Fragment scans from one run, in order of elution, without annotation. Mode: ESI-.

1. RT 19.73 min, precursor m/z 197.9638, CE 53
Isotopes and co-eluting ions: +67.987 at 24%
>40% at m/z 61.9883.
10-40% at m/z 68.9959.
<10% at m/z 54.0630 58.0544 63.0457 91.9913 103.9779.

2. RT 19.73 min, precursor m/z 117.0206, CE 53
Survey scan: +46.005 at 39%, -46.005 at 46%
>40% at m/z 73.0298 99.9266.
10-40% at m/z 54.5236 77.7254 81.1688 85.1806 88.6346 89.7184 91.4622 91.9910.

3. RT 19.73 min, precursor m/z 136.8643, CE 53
>40% at m/z 136.8642.
10-40% at m/z 50.9512 84.0071 91.9895 93.0352 120.0748.

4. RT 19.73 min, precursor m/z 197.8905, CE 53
>40% at m/z 61.9883.
10-40% at m/z 68.9958.
<10% at m/z 91.9903 179.2047.

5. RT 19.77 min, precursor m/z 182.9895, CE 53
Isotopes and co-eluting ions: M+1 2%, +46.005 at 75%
>40% at m/z 68.9958.
10-40% at m/z 112.9871.

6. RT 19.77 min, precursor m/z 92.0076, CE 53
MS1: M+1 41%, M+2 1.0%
>40% at m/z 60.4698 64.5828 67.5217 70.5174 70.5728 77.9151 81.2992.

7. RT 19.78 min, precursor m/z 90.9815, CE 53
>40% at m/z 55.2108 65.8914 76.5705 80.0905 81.9191 87.4587 87.6848.

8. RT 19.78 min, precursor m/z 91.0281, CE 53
>40% at m/z 51.1324 54.1329 58.7488 65.3550 83.7358.

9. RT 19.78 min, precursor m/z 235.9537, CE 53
>40% at m/z 61.9884.
<10% at m/z 64.0247 194.9166 223.1840.

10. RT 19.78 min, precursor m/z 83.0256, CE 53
>40% at m/z 83.0255.
10-40% at m/z 52.4993 59.6235 69.2770 79.5701.

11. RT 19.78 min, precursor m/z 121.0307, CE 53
>40% at m/z 91.9894 121.0311.
10-40% at m/z 58.9257 66.0384 104.9259.

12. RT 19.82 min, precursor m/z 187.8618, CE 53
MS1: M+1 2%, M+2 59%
>40% at m/z 61.9883 141.8694.
10-40% at m/z 159.8800.
<10% at m/z 187.8620.

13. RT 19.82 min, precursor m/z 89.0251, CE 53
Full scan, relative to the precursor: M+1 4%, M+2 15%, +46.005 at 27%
>40% at m/z 89.0251.
<10% at m/z 53.0647 56.8567 59.1063 64.1899 71.0139.

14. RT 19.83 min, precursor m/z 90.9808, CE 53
>40% at m/z 54.7811 59.0509 60.5283 69.1838 74.2590.

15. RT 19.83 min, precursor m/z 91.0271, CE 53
>40% at m/z 54.3042 81.5260.

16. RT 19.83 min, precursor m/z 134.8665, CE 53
>40% at m/z 65.0145 92.0262 134.8669.
10-40% at m/z 66.0099 89.0251.
<10% at m/z 63.0135 90.0870.

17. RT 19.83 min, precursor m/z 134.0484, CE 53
>40% at m/z 91.9899 107.0376 134.0490.
10-40% at m/z 50.0816 68.6911 119.3851.

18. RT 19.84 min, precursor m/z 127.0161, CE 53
>40% at m/z 82.9465.
10-40% at m/z 91.9903.
<10% at m/z 91.9790 127.0158.

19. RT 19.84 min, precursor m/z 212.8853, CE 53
>40% at m/z 61.9883 120.9001.
10-40% at m/z 58.9153 73.9798 91.9915 145.0206.

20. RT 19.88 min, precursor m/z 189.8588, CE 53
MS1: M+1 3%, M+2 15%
>40% at m/z 61.9884 143.8665 161.8771.
<10% at m/z 189.8593.

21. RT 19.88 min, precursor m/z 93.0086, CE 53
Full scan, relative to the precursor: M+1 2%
>40% at m/z 52.5815 56.0213 69.6863 76.9974 80.0285.

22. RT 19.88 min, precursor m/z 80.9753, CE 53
>40% at m/z 50.7788 55.6104 56.3333.

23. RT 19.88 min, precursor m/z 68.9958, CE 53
>40% at m/z 50.0897 50.4115 51.6646 51.7013 52.5922 52.7533 53.0315 56.1705 56.8831 57.5373 59.1773 59.8713 60.7433 60.9267 61.0247 61.9366 63.3267 64.6814 67.3464 67.4879.

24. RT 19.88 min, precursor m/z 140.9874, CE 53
>40% at m/z 50.6188 75.6819 120.8193 128.7820.

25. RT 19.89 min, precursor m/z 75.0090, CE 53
>40% at m/z 75.0090.

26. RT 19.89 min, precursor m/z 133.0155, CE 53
>40% at m/z 68.9959 71.0141 91.9916.
10-40% at m/z 72.9477 78.1072 101.9796.

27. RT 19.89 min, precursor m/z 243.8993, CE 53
>40% at m/z 61.9884.
10-40% at m/z 240.4075.
<10% at m/z 56.3299 107.9700 117.4008 129.4430 151.9767 229.6207.

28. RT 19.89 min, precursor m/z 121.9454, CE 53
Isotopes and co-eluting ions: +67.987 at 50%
>40% at m/z 61.9884.
10-40% at m/z 60.0052 67.6411 73.4144 88.2176 88.3468 88.7251 94.0308.

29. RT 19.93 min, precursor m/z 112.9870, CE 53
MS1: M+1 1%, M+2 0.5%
>40% at m/z 68.9959.
<10% at m/z 112.9868.

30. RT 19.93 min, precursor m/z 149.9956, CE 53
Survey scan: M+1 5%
>40% at m/z 91.9917 93.9688 106.0067 149.9958.

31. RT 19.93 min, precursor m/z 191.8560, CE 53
>40% at m/z 61.9884 145.8637.
10-40% at m/z 163.8739.
<10% at m/z 51.0795 144.9156 159.0398.

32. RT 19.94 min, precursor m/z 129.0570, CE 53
>40% at m/z 84.9437.
10-40% at m/z 50.9728 51.1423.
<10% at m/z 57.9952.

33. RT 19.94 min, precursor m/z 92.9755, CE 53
>40% at m/z 55.0235 65.0146 70.9803.

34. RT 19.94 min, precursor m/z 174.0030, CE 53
>40% at m/z 61.9883.
10-40% at m/z 91.9921.
<10% at m/z 52.6038 66.3520 73.8617 112.3904 160.7102.

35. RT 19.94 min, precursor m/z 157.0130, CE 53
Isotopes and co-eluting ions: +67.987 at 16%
>40% at m/z 54.5358 62.8032 68.1505 89.0251 104.6517.

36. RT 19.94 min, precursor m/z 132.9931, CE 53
>40% at m/z 68.9959.
10-40% at m/z 64.9221 71.0138 89.9916 91.9926 115.0049.

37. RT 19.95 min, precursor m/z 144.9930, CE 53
>40% at m/z 64.2436 69.0785 87.7464 91.9899 105.6734 111.5958 123.5370.

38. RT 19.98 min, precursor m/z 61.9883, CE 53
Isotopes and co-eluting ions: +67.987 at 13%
>40% at m/z 61.9884.

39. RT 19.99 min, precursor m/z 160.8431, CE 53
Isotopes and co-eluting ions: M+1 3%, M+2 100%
>40% at m/z 160.8435.
<10% at m/z 73.0294 91.9888 95.0643 113.0739 115.8536.

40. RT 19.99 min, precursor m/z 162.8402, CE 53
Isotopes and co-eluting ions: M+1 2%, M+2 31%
>40% at m/z 162.8406.
10-40% at m/z 61.9882 91.9886.
<10% at m/z 61.9796 91.9936 98.0677 127.1549 145.9182 158.9961.

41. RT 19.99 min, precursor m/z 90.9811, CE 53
>40% at m/z 55.9891 56.0769 58.2354.

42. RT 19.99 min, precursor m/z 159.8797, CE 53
>40% at m/z 61.9883.
10-40% at m/z 141.8699 159.8799.
<10% at m/z 91.9896 157.8862.

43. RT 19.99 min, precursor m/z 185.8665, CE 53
>40% at m/z 61.9883 139.8740.
10-40% at m/z 91.9942 129.8980 157.8848.
<10% at m/z 54.9252 116.9521.

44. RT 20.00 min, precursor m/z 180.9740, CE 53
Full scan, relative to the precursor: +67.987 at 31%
>40% at m/z 92.0263 92.7564 92.9208.
10-40% at m/z 56.9021 67.3757 118.3970 134.2383 134.5456 175.5803.

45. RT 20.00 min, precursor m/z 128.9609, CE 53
>40% at m/z 84.9438.
10-40% at m/z 59.5878 85.8003 91.9909 94.2759 98.5636 126.9170.
<10% at m/z 56.5010 57.1980 66.5737 85.6552.

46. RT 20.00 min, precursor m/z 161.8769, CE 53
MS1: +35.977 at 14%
>40% at m/z 61.9886 91.9912 143.8666 161.8770.
10-40% at m/z 71.8791 140.0695.

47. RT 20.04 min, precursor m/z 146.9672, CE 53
>40% at m/z 61.9883.

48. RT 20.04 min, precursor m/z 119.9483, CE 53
>40% at m/z 61.9884.
<10% at m/z 55.8998 85.9320 86.0275 91.9908.

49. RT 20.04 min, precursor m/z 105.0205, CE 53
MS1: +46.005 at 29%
>40% at m/z 59.0138.
10-40% at m/z 91.9906.
<10% at m/z 60.0391 105.0207.

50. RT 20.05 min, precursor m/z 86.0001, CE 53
>40% at m/z 58.4702 86.0003.
10-40% at m/z 62.2332 70.8044 75.6008.

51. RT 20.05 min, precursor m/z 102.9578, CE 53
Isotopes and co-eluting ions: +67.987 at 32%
>40% at m/z 50.3042 52.2104 69.6335 92.3220 93.8108 98.5017.

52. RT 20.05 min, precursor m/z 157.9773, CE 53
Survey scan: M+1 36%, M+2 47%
>40% at m/z 61.9883.
<10% at m/z 91.9891 155.8025.

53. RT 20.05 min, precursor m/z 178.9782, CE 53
>40% at m/z 84.9915.
10-40% at m/z 55.0785 80.9145 91.9931.

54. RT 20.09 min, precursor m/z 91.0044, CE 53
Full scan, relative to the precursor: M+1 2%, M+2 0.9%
>40% at m/z 58.6217 70.6658 74.6465 77.8571.

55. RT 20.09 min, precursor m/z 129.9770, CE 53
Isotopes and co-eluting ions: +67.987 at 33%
>40% at m/z 61.9883.

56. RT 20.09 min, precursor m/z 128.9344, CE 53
>40% at m/z 84.9439.
10-40% at m/z 90.1700 109.2633.
<10% at m/z 67.8282.

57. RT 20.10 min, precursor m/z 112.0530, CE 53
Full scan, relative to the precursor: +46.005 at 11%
>40% at m/z 112.0531.
10-40% at m/z 68.9958.
<10% at m/z 55.8974.

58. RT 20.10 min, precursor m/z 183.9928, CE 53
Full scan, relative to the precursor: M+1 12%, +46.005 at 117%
>40% at m/z 68.9958.
10-40% at m/z 69.9993 113.9904.
<10% at m/z 75.9765 89.0241 91.9911 112.9864 129.0860 137.9060.

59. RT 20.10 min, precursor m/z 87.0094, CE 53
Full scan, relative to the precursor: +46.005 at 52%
>40% at m/z 62.1201 66.9582 74.3208 87.0096.
10-40% at m/z 50.0669 60.5218.

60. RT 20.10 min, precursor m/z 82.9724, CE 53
>40% at m/z 76.2545 76.7789 77.3304.

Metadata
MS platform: Thermo Q Exactive Orbitrap
Sample: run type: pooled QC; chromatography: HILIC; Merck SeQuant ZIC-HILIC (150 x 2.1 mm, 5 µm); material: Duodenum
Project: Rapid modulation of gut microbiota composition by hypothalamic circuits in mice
